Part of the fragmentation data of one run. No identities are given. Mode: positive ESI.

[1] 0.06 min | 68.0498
mid-size peaks (10-50%) at m/z 68.050.
big peaks (50-100%) at m/z 55.935 56.965.

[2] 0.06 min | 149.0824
small peaks (0-10%) at m/z 51.941 84.045 85.946 103.956 118.945 122.020 125.999 139.982 145.983.
mid-size peaks (10-50%) at m/z 116.966 121.065 121.968 128.953 140.952 146.975.
big peaks (50-100%) at m/z 67.935 126.972 144.983.

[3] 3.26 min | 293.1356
small peaks (0-10%) at m/z 79.055 86.097 91.054 95.049 105.070 119.087 133.101.
mid-size peaks (10-50%) at m/z 67.055 81.070 84.081 93.070 95.086 107.086 109.101 121.101 151.112 275.200.
big peaks (50-100%) at m/z 293.135.

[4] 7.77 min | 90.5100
small peaks (0-10%) at m/z 59.931 72.937 84.946.
mid-size peaks (10-50%) at m/z 57.935 87.004 89.002.
big peaks (50-100%) at m/z 88.004.

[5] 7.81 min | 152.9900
small peaks (0-10%) at m/z 70.942 71.941 84.960 85.946 88.004 89.002 97.010 98.007 102.948 112.967 129.979 149.962.
mid-size peaks (10-50%) at m/z 68.943 90.948 111.968 131.974.
big peaks (50-100%) at m/z 72.937 113.964.

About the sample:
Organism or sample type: Mus musculus
Instrument: Q Exactive
Preparation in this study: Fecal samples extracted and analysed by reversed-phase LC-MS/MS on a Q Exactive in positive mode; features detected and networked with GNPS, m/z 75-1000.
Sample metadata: method: RPLC positive mode Q Exactive; time: age 10 weeks; genotype: Ldlr knockout; health: obstructive sleep apnea model; treatment: intermittent hypoxia and hypercapnia; medium: high-fat diet; material: feces
Title: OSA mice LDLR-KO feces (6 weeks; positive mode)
